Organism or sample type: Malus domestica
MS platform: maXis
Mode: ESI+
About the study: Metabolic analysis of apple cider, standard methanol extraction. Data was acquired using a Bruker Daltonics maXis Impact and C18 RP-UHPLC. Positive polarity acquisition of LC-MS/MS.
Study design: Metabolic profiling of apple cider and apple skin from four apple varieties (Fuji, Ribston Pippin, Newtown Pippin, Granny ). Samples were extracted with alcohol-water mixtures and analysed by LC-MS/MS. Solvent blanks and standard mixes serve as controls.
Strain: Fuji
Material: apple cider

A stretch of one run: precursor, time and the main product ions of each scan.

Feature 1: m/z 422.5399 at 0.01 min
m/z: 149.0127, 131.0017, 167.0238, 393.9635, 413.9800, 223.0489, 331.9598, 98.9734
abundance: 100.0, 91.0, 77.8, 19.3, 18.5, 13.0, 12.6, 12.3

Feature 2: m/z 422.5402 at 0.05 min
m/z: 131.0026, 149.0122, 167.0229, 112.9905, 257.0377, 56.9620, 415.9785
abundance: 100.0, 94.8, 69.8, 11.3, 9.2, 9.0, 9.0

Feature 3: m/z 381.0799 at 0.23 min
m/z: 203.0533, 201.0533, 381.0804, 202.0615, 200.0454, 192.0475, 205.0676, 156.0365, 191.0394, 155.0309, 150.0384, 165.0422, 170.0342, 138.0346
abundance: 100.0, 53.3, 42.4, 38.6, 32.8, 17.1, 14.2, 12.4, 11.8, 10.8, 9.9, 9.4, 7.0, 6.9

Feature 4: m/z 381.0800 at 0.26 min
m/z: 203.0535, 381.0796, 200.0457, 201.0520, 202.0600, 156.0372, 192.0471, 205.0691, 191.0394, 161.0303, 219.0214, 150.0378, 239.0405, 164.0361
abundance: 100.0, 38.7, 32.0, 31.2, 19.8, 11.4, 11.4, 9.9, 7.2, 6.7, 4.6, 4.5, 4.3, 4.2

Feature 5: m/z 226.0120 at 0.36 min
m/z: 142.0871, 70.0669, 114.0572, 114.0923, 96.0798, 97.0278, 84.0818, 124.0761, 116.0723, 115.0405, 170.0789, 98.0608, 209.1297, 111.0458
abundance: 100.0, 21.5, 12.4, 7.1, 6.6, 3.5, 3.4, 3.3, 3.1, 2.5, 2.4, 2.2, 2.2, 2.1

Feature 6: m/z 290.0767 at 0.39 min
m/z: 200.0457, 129.0322, 201.0531, 191.0386, 156.0371, 202.0605, 98.9760, 155.0298, 127.0398, 128.0245, 138.0364, 192.0487, 239.0431, 189.0085
abundance: 100.0, 67.3, 64.2, 60.4, 60.2, 58.8, 56.9, 56.2, 55.1, 53.8, 52.2, 47.6, 45.6, 44.3

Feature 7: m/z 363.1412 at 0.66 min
m/z: 304.0934, 278.1152, 203.0527, 260.1028, 183.1009, 305.0953, 86.0369, 185.0410, 279.1187, 232.1108, 150.0546, 276.0976, 200.0441, 177.0063
abundance: 100.0, 42.0, 35.4, 26.1, 23.0, 17.7, 14.9, 11.3, 10.7, 10.2, 7.7, 7.3, 7.1, 5.3

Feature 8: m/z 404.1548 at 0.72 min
m/z: 404.1523, 287.1144, 242.0993, 203.0532, 207.0221, 140.0715, 177.0081, 191.0382, 260.0406, 265.0556, 269.0343
abundance: 100.0, 13.2, 10.9, 6.7, 5.2, 4.9, 4.7, 4.5, 4.1, 3.9, 3.9

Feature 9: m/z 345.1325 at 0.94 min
m/z: 345.1313, 302.1243, 327.1217, 259.1216, 284.1169, 132.0461, 151.0632, 185.1163, 328.1234, 134.0607, 232.1076, 242.0913, 150.0572, 194.0664
abundance: 100.0, 41.9, 33.6, 33.5, 31.4, 31.1, 14.2, 11.7, 10.4, 10.1, 10.1, 9.4, 9.1, 8.7

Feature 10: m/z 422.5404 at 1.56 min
m/z: 131.0015, 149.0124, 167.0241, 147.0448, 209.1241, 245.1459
abundance: 100.0, 91.5, 71.9, 59.1, 24.0, 22.8

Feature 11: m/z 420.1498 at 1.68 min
m/z: 131.0024, 149.0145, 107.0513, 167.0223, 209.0799, 98.9775, 227.0894
abundance: 100.0, 91.7, 88.7, 47.9, 41.4, 27.4, 26.1

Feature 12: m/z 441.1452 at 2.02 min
m/z: 252.0877, 254.1024, 441.1452, 124.0865, 204.0439, 106.0656, 238.1085, 236.0942, 237.0300, 105.0566, 122.0601, 287.0473, 118.0645, 219.0189
abundance: 100.0, 65.5, 64.7, 34.2, 28.5, 27.4, 22.4, 19.5, 16.8, 15.2, 14.8, 12.8, 12.6, 12.1

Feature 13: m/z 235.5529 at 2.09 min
m/z: 163.0400, 135.0452, 143.0014, 164.0416, 179.0244, 117.0343, 124.9903, 164.9850, 145.0297, 161.0154, 98.9781, 149.0151, 185.0170, 162.9915
abundance: 100.0, 32.0, 13.2, 11.0, 10.8, 10.7, 10.2, 7.9, 6.7, 6.7, 5.9, 5.5, 5.3, 5.3

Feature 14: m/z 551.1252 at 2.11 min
m/z: 163.0400, 429.0698, 164.0427, 411.0598, 273.0303, 145.0293, 405.0712, 135.0459, 255.0185, 249.0303, 393.0510, 374.0789, 430.0780, 231.0178
abundance: 100.0, 12.9, 11.3, 9.4, 6.7, 5.0, 4.5, 4.3, 3.6, 3.5, 3.4, 2.9, 2.5, 2.5

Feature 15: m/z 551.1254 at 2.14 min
m/z: 163.0403, 411.0613, 429.0727, 164.0438, 273.0289, 135.0437, 145.0286, 393.0526, 430.0727, 374.0803, 231.0177, 405.0709, 249.0281, 447.0791
abundance: 100.0, 10.4, 10.2, 8.6, 5.5, 4.7, 4.7, 4.3, 4.2, 3.5, 3.2, 3.0, 3.0, 2.5

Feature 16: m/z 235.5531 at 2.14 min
m/z: 163.0403, 135.0453, 145.0281, 89.0403, 143.0037, 124.9924, 164.9848, 231.0193, 117.0338, 171.0001, 203.0258, 185.0115, 164.0405, 179.0228
abundance: 100.0, 40.3, 18.4, 13.5, 12.9, 12.7, 12.7, 11.6, 11.1, 9.2, 8.6, 8.5, 7.4, 7.0

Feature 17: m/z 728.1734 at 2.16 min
m/z: 377.0854, 163.0401, 378.0887, 374.0785, 355.1027, 164.0434, 585.1118, 375.1278, 429.0747, 411.0622, 551.1280, 215.0536, 359.0724, 567.1006
abundance: 100.0, 78.8, 11.9, 11.0, 8.3, 7.9, 7.3, 6.9, 3.6, 3.4, 3.2, 3.0, 2.8, 2.3

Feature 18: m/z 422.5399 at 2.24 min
m/z: 163.0396, 149.0119, 135.0444, 273.0329, 250.0509, 167.0240, 131.0029, 411.0549, 164.0434, 145.0281, 231.0168, 295.0674, 83.0866, 285.0470
abundance: 100.0, 28.7, 15.6, 14.4, 12.9, 11.1, 10.9, 10.4, 8.9, 7.9, 6.2, 6.1, 5.7, 5.7

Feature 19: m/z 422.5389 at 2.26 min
m/z: 163.0399, 149.0125, 131.0028, 135.0453, 167.0249, 411.0620, 250.0546, 273.0274, 189.0124, 145.0302, 162.0382, 164.0433, 131.1052, 161.0145
abundance: 100.0, 39.0, 20.8, 20.3, 14.4, 13.7, 10.6, 10.0, 9.6, 9.6, 7.5, 7.5, 7.3, 7.0

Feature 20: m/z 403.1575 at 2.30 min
m/z: 202.1084, 145.0498, 123.1176, 203.1107, 163.0397, 403.1591, 147.0456, 228.1240, 162.0779, 101.0257, 134.9991, 102.0889
abundance: 100.0, 24.7, 17.0, 12.8, 11.1, 8.6, 6.8, 4.8, 4.5, 4.5, 3.5, 3.1

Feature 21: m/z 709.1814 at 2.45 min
m/z: 295.0609, 547.1285, 709.1803, 313.0714, 296.0638, 548.1313, 269.0810, 549.1285, 251.0704, 297.0687, 314.0733, 270.0852
abundance: 100.0, 39.8, 24.6, 20.3, 16.7, 13.9, 9.8, 4.6, 2.5, 2.5, 2.3, 2.1

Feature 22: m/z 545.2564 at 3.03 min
m/z: 545.2578, 543.2416, 542.2267, 281.1120, 335.0923, 347.0894, 175.1479, 222.0842, 413.2173, 273.9926
abundance: 100.0, 69.3, 10.4, 4.5, 3.6, 3.4, 2.6, 2.3, 2.3, 2.3

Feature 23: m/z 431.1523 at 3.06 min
m/z: 431.1528, 255.1209, 297.1338, 429.1429, 429.2082
abundance: 100.0, 28.7, 5.4, 5.4, 5.3

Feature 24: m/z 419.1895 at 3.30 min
m/z: 419.1883, 365.1488, 149.0130, 192.0860, 167.0245, 131.0039, 237.0308, 323.0577, 177.0087, 266.0831, 163.0414, 98.9768, 85.0272, 255.0979
abundance: 100.0, 31.2, 16.9, 12.3, 11.9, 10.0, 9.1, 8.3, 8.3, 7.4, 6.6, 6.2, 6.0, 5.8

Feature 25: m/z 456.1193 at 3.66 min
m/z: 331.0498, 349.0621, 107.0496, 313.0420, 350.0678, 275.0920, 332.0504, 127.0398, 247.0541, 238.0519, 85.0302, 184.9889, 145.0493, 243.0173
abundance: 100.0, 95.9, 28.2, 23.3, 19.5, 14.1, 12.6, 12.2, 12.1, 11.6, 11.4, 10.6, 9.9, 9.6

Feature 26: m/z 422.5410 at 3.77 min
m/z: 149.0139, 131.0029, 167.0249, 377.0204, 202.1070, 98.9768, 135.0000, 112.9917, 221.1028, 223.0476
abundance: 100.0, 98.4, 52.1, 24.4, 23.5, 21.6, 18.1, 15.9, 14.7, 13.5

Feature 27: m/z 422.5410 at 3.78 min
m/z: 131.0016, 149.0123, 167.0235, 140.1088, 202.1062, 145.0524, 377.0157, 413.9737, 123.1179, 279.0414, 223.0513, 98.9773, 100.9918, 297.9923
abundance: 100.0, 93.7, 56.9, 29.9, 20.9, 20.3, 18.2, 18.2, 13.2, 12.9, 12.3, 12.0, 11.4, 11.4

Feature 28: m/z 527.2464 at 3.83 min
m/z: 527.2466, 525.2328, 333.0807, 329.1275
abundance: 100.0, 51.7, 7.6, 4.8

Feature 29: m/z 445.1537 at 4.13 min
m/z: 153.0552, 228.1036, 204.0445, 258.1126, 124.0866, 445.1547, 123.0441, 120.0444, 106.0655, 322.0752, 259.1154, 170.0273, 105.0597, 242.0797
abundance: 100.0, 37.3, 26.5, 19.7, 16.9, 14.9, 12.4, 10.6, 7.4, 6.5, 6.5, 6.4, 6.3, 5.8

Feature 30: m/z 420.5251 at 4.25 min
m/z: 131.0019, 167.0235, 149.0124, 112.9926, 223.0494, 240.9762, 219.0182
abundance: 100.0, 97.4, 75.7, 19.5, 13.5, 11.9, 11.8
